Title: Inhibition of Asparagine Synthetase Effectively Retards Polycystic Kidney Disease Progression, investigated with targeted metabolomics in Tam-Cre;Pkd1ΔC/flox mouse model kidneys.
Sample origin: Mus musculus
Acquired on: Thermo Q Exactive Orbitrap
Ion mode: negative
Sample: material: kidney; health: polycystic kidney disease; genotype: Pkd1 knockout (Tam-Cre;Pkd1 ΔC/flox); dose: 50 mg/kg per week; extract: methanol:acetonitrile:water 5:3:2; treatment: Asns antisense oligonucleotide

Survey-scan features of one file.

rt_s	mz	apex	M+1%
202	213.150	9.5e4	-
202	653.459	7.7e4	-
202	389.292	1.8e5	-
202	158.935	1.3e5	-
202	287.994	8.5e4	-
202	242.176	7.9e4	-
202	271.119	7.5e4	-
202	261.985	7.3e4	-
203	295.264	2.6e5	-
203	359.296	1.3e5	-
203	430.216	1.2e5	-
203	203.056	9.5e4	-
203	367.272	7.6e4	-
203	128.035	7.0e4	-
203	612.387	8.1e4	-
203	914.585	7.8e4	-
203	834.528	7.7e4	-
204	156.945	8.1e5	-
204	207.106	2.0e5	-
204	592.323	8.3e4	-
204	97.066	8.2e4	-
204	521.397	8.0e4	-
204	99.926	6.9e5	-
204	134.897	1.5e5	-
204	866.590	9.3e4	-
204	100.934	7.1e5	-
204	162.914	8.1e4	-
204	561.438	7.1e4	-
204	844.563	7.0e4	-
204	160.038	1.0e5	-
204	127.001	9.4e4	-
205	201.958	4.6e5	-
205	106.041	3.8e5	-
205	153.869	1.1e5	-
205	501.110	9.5e4	-
205	66.010	7.3e4	-
205	429.213	4.8e5	-
205	589.336	1.7e5	-
205	534.355	9.5e4	-
205	794.528	8.4e4	-
205	158.935	1.4e5	-
206	99.926	7.0e5	-
206	299.099	4.5e5	-
206	240.081	9.5e4	-
206	97.328	7.0e4	-
206	451.291	6.8e4	-
206	223.118	6.5e4	-
206	83.025	5.1e5	-
206	678.552	1.3e5	-
206	819.551	9.5e4	-
206	122.976	8.2e4	-
206	353.200	7.3e4	-
206	275.054	5.8e5	-
206	160.937	5.1e5	-
206	443.242	1.8e5	-
206	389.326	1.6e5	-
206	868.607	1.5e5	-
206	306.197	1.0e5	-
206	165.041	7.3e4	-
206	596.348	7.0e4	-
207	587.339	3.4e5	-
207	485.272	3.1e5	30
207	669.298	2.6e5	-
207	112.988	1.4e5	-
207	266.151	9.2e4	-
207	175.080	9.0e4	-
207	841.579	8.9e4	-
207	417.322	8.2e4	-
207	573.310	7.7e4	-
207	313.165	7.5e4	-
207	367.358	7.0e4	-
207	132.923	1.6e5	-
207	196.028	7.0e4	-
207	106.926	6.5e4	-
208	866.590	6.6e4	-
208	467.287	2.7e5	-
208	277.051	2.4e5	-
208	611.384	1.6e5	-
208	588.342	1.6e5	-
208	614.358	1.4e5	-
208	821.567	1.1e5	-
208	759.509	9.5e4	69
208	276.054	7.5e4	-
208	816.532	6.6e4	-
208	132.900	5.1e5	-
208	819.595	1.0e5	-
208	525.201	1.0e5	-
208	446.170	9.9e4	-
208	679.547	7.6e4	-
208	194.049	7.3e4	-
208	83.025	5.3e5	-
208	397.254	1.0e5	-
208	71.014	7.6e4	-
208	245.067	7.5e4	-
208	97.931	6.5e4	-
209	389.292	1.6e5	-
209	421.148	1.1e5	-
209	240.077	1.1e5	-
209	513.365	1.0e5	-
209	295.264	8.2e4	-
209	199.061	7.6e4	-
209	242.176	6.8e4	-
209	591.321	1.8e5	-
209	670.300	1.3e5	-
209	403.288	8.7e4	-
209	590.339	8.6e4	-
209	843.595	8.3e4	-
209	862.553	7.6e4	-
209	445.239	7.0e4	-
209	352.206	1.0e5	-
209	536.406	8.8e4	-
209	521.387	8.6e4	-
209	114.020	7.4e4	-
210	343.886	3.2e5	28
210	478.294	9.7e4	-
210	513.355	9.2e4	-
210	202.958	8.4e4	-
210	155.866	7.2e4	-
210	461.349	7.1e4	-
210	340.000	6.7e4	-
210	369.301	2.8e5	-
210	847.443	1.6e5	57
210	115.921	1.4e5	-
210	423.384	8.0e4	-
210	420.152	7.4e4	-
210	199.851	7.2e4	-
210	901.509	6.7e4	-
210	117.932	2.5e5	-
210	138.890	1.1e5	-
210	219.852	6.8e4	-
211	116.935	2.8e5	-
211	389.293	1.5e5	-
211	501.110	7.5e4	-
211	202.970	7.1e4	-
211	127.040	8.4e4	-
211	287.994	8.2e4	-
211	468.289	7.8e4	-
211	126.965	6.3e5	-
211	80.917	5.1e5	-
211	83.025	4.6e5	-
211	100.926	1.2e5	-
211	98.025	6.8e4	-
212	194.906	3.9e5	-
212	342.173	1.0e5	-
212	843.595	6.7e4	-
212	749.525	2.8e5	-
212	116.963	1.0e5	-
212	117.019	6.5e4	-
212	366.217	8.8e4	-
212	392.317	7.3e4	-
212	234.820	7.1e4	-
212	123.902	6.7e4	-
212	367.272	6.5e4	-
213	158.944	1.3e5	-
213	99.045	7.3e4	-
213	297.119	7.3e4	-
213	114.020	8.2e4	-
213	202.970	6.6e4	-
214	389.326	1.3e5	-
214	653.459	9.3e4	-
214	826.560	8.8e4	-
214	378.294	8.3e4	-
214	175.080	7.8e4	-
214	177.913	7.8e4	-
214	83.058	7.4e4	-
214	521.397	6.7e4	-
214	783.501	6.5e4	-
214	366.222	2.7e5	-
214	165.019	2.5e5	-
214	158.935	1.1e5	-
214	617.482	9.3e4	-
214	513.365	7.5e4	-
214	389.292	1.5e5	-
215	97.931	6.8e4	-
216	158.935	1.1e5	-
216	950.521	8.2e4	-
216	134.897	8.9e4	-
216	80.917	5.5e5	-
216	347.094	9.9e4	-
217	344.175	1.1e5	-
217	536.406	9.4e4	-
217	585.528	7.1e4	-
218	112.986	7.3e5	-
218	258.864	1.3e5	-
218	136.863	8.9e4	-
219	393.296	1.6e5	-
219	401.141	1.1e5	-
219	570.466	9.3e4	-
219	261.985	8.0e4	-
219	223.118	7.1e4	-
219	114.932	6.9e4	-
219	371.138	9.1e4	-
219	486.273	8.4e4	-
219	345.168	6.7e4	-
219	395.293	6.6e4	-
219	343.171	8.0e5	-
219	285.271	5.0e5	-
219	134.897	1.0e5	-
219	759.661	7.1e4	-
220	276.054	7.2e4	-
220	567.536	5.4e5	41
220	329.270	4.6e5	28
220	319.241	4.0e5	22
220	523.349	2.2e5	38
220	677.550	2.0e5	-
220	589.469	5.1e5	41
220	757.657	4.3e5	68
220	419.151	2.4e5	-
220	70.816	1.2e5	-
220	80.975	1.1e5	-
220	68.174	1.1e5	-
220	652.425	1.1e5	-
220	345.282	1.1e5	-
220	115.950	7.6e4	-
220	368.362	7.3e4	-
220	641.591	6.6e4	-
221	241.072	9.6e4	-
221	273.075	9.1e4	-
221	136.863	9.0e4	-
221	342.173	1.5e5	-
221	158.935	9.1e4	-
221	383.190	8.3e4	-
221	200.986	6.6e4	-
221	569.329	1.4e5	-
221	679.547	9.6e4	-
221	243.087	1.1e5	-
222	207.106	1.9e5	-
222	222.125	1.5e5	-
222	867.186	1.5e5	67
222	950.522	7.7e4	-
222	403.289	7.5e4	-
222	194.049	7.2e4	-
222	100.004	6.4e4	-
222	112.986	6.2e5	-
222	174.934	1.6e5	-
222	85.030	7.2e4	-
222	175.080	6.9e4	-
222	310.283	1.7e5	-
222	116.937	1.3e5	-
222	222.121	1.0e5	-
222	189.040	7.9e4	-
222	112.955	1.2e5	-
222	158.944	8.5e4	-
223	639.576	6.7e4	-
223	227.202	7.8e4	-
223	87.009	5.4e5	-
223	365.164	2.7e5	-
223	367.358	2.5e5	-
223	594.376	1.7e5	-
223	389.292	1.5e5	-
223	389.325	1.3e5	-
223	199.061	1.0e5	-
223	617.482	8.8e4	-
223	392.317	6.5e4	-
224	774.537	3.5e5	-
224	425.185	2.4e5	-
224	103.004	5.7e5	-
224	306.201	1.7e5	-
224	165.041	1.6e5	-
224	389.326	1.2e5	-
224	702.597	1.1e5	-
224	303.109	9.3e4	-
224	247.082	8.1e4	-
224	289.129	8.1e4	-
224	468.289	6.8e4	-
224	203.056	1.9e5	-
224	329.288	1.7e5	-
224	307.194	1.0e5	-
224	597.368	7.6e4	-
224	201.040	6.9e4	-
224	127.077	6.6e4	-
224	100.934	6.3e5	-
224	285.083	4.5e5	-
224	403.325	3.1e5	24
224	207.106	3.0e5	-
224	245.103	3.0e5	-
224	175.061	2.6e5	-
224	144.923	2.0e5	-
224	229.108	1.2e5	-
224	775.541	1.2e5	-
224	237.098	1.1e5	-
224	136.863	1.1e5	-
224	91.004	1.1e5	-
224	259.082	1.0e5	-
224	227.093	1.0e5	-
224	287.114	9.4e4	-
224	215.056	8.9e4	-
224	169.051	7.2e4	-
224	303.145	7.1e4	-
224	241.108	6.9e4	-
225	155.002	5.7e5	-
225	159.066	5.1e5	-
225	215.092	3.9e5	15
225	473.385	3.6e5	33
225	346.993	3.5e5	-
225	273.098	2.6e5	-
225	313.079	2.4e5	-
225	579.357	2.3e5	54
225	453.271	1.9e5	-
225	411.170	1.9e5	-
225	885.550	1.8e5	66
225	210.044	1.3e5	-
225	845.568	1.2e5	-
225	353.200	1.1e5	-
225	301.129	1.0e5	-
225	357.123	8.7e4	-
225	125.900	7.9e4	-
225	451.291	7.8e4	-
225	478.294	7.6e4	-
225	219.087	7.6e4	-
225	317.161	6.5e4	-
225	297.120	6.4e4	-
225	89.024	7.6e5	-
225	87.009	5.9e5	-
225	231.087	5.0e5	-
225	875.494	3.6e5	55
225	138.971	3.3e5	-
225	140.986	3.0e5	-
225	201.077	2.7e5	-
225	129.056	2.6e5	-
225	131.035	2.2e5	-
225	161.046	2.1e5	-
225	165.019	2.0e5	-
225	259.119	1.8e5	-
225	97.066	1.6e5	-
225	152.986	1.6e5	-
225	687.579	1.5e5	58
225	143.071	1.5e5	-
225	203.092	1.4e5	-
225	255.087	1.4e5	-
225	133.051	1.3e5	-
225	853.580	1.3e5	-
225	257.103	1.3e5	-
225	243.124	1.2e5	-
225	922.491	1.2e5	70
225	131.071	1.2e5	-
225	273.134	1.2e5	-
225	171.048	1.0e5	-
225	102.020	1.0e5	-
225	168.034	1.0e5	-
225	132.030	9.6e4	-
225	271.119	9.6e4	-
225	231.124	9.4e4	-
225	580.866	9.3e4	-
225	185.046	8.8e4	-
225	93.001	8.5e4	-
225	315.145	7.8e4	-
225	212.999	7.7e4	-
225	407.265	7.5e4	-
225	352.202	7.4e4	-
225	317.124	7.3e4	-
225	159.030	7.2e4	-
225	585.529	7.2e4	-
225	143.035	6.9e4	-
225	229.145	6.9e4	-
225	285.134	6.9e4	-
225	340.000	6.9e4	-
225	899.493	6.6e4	-
225	389.273	6.5e4	-
225	128.035	5.3e5	-
225	239.060	5.0e5	-
225	902.522	3.1e5	63
225	806.498	2.9e5	62
225	103.040	2.7e5	-
225	134.047	2.4e5	-
225	223.028	2.2e5	-
225	900.507	1.8e5	37
225	217.072	1.6e5	-
225	187.061	1.6e5	-
225	72.993	1.6e5	-
225	229.072	1.6e5	-
225	171.066	1.5e5	-
225	926.522	1.5e5	69
225	367.215	1.5e5	-
225	189.077	1.4e5	-
225	116.035	1.4e5	-
225	834.529	1.4e5	-
225	389.292	1.3e5	-
225	786.529	1.3e5	55
225	185.082	1.3e5	-
225	213.077	1.3e5	-
225	145.087	1.1e5	-
225	73.030	1.1e5	-
225	240.059	1.1e5	-
225	87.463	1.1e5	-
225	87.020	1.1e5	-
225	199.098	1.1e5	-
225	261.098	1.1e5	-
225	193.028	1.0e5	-
225	217.108	9.8e4	-
225	127.040	8.9e4	-
225	950.522	8.6e4	84
225	275.114	8.6e4	-
225	739.941	8.5e4	-
225	289.093	8.5e4	-
225	173.118	8.5e4	-
225	343.995	8.5e4	-
225	760.513	8.1e4	-
225	123.984	8.1e4	-
225	757.445	8.1e4	-
